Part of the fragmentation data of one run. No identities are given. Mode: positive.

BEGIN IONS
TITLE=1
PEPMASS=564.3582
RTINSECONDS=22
89.0609 41
112.8962 28
133.0835 56
138.9358 27
177.1124 29
260.9270 60
292.8770 28
300.9478 37
466.7703 38
482.8954 45
503.3094 47
504.2592 26
547.3323 321
564.3589 999
END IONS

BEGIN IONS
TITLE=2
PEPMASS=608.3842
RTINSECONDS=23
136.9395 114
166.9519 204
218.9441 159
292.8775 278
294.8745 217
316.9236 191
330.9595 106
346.9432 123
510.2668 339
510.9311 132
526.2351 335
526.8975 157
591.3578 274
608.3784 999
END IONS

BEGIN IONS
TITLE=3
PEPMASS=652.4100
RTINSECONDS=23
112.8958 188
136.9408 222
218.9442 146
234.9183 119
276.9018 152
292.8758 999
300.9503 147
308.8500 119
316.9199 287
456.8819 313
472.8549 462
488.8282 93
554.8618 661
570.8339 138
END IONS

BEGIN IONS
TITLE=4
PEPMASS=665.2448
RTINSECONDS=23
136.9415 177
234.9187 248
292.8769 210
315.1327 342
316.9205 252
333.1085 194
414.8926 156
461.1500 232
482.9113 194
587.2183 292
605.2360 667
629.2290 157
647.2327 199
665.2505 999
END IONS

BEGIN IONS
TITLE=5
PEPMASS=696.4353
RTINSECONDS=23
136.9395 381
234.9150 495
236.9149 375
302.9466 295
316.9195 594
318.9189 773
332.8955 339
334.8934 326
496.8873 318
498.8982 556
500.8895 580
596.8809 500
598.8710 999
636.8009 321
END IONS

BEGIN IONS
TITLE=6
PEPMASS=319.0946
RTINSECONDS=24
136.9401 584
138.9386 999
218.9436 287
220.9417 542
234.9179 37
236.9163 328
274.9076 40
319.0934 809
END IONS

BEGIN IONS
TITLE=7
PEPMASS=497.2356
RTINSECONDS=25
136.9401 262
218.9433 168
234.9162 144
300.9461 76
316.9206 297
332.8962 64
398.9228 96
414.8978 20
497.2350 999
END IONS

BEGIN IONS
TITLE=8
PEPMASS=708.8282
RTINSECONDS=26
136.9404 251
218.9426 132
234.9168 696
316.9203 696
323.1362 50
332.8940 592
334.8991 53
414.8959 514
425.1374 72
430.8672 56
512.8754 960
528.8457 201
610.8498 999
708.8245 796
END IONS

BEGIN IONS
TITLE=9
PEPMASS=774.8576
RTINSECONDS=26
218.9432 206
234.9152 179
300.9455 195
316.9198 468
332.8920 159
398.9270 175
414.8958 189
480.9286 248
496.9016 470
578.9045 397
594.8777 475
610.8427 100
676.8901 141
774.8577 999
END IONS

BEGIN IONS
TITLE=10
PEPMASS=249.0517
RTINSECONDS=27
81.0760 51
91.0577 34
123.0074 31
133.0678 94
135.0874 62
150.9756 69
155.0866 35
165.0646 45
166.1301 64
166.9504 539
186.0996 87
214.1597 41
232.1037 151
249.0529 999
END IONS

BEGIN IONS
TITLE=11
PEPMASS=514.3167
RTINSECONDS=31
83.0877 16
100.1135 178
119.0861 89
135.0817 21
281.1374 14
295.1168 6
415.2121 156
512.6728 6
514.3160 999
END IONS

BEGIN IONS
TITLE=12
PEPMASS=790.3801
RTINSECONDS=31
105.0701 57
121.0645 32
267.1237 80
387.1813 999
404.2078 583
790.3759 234
END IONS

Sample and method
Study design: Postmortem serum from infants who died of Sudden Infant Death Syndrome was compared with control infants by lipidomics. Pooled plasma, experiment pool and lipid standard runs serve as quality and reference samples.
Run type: pooled QC
Method: positive mode
Data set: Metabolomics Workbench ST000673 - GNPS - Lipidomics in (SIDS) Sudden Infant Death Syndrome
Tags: Metabolomics Workbench, ST000673, MS analysis
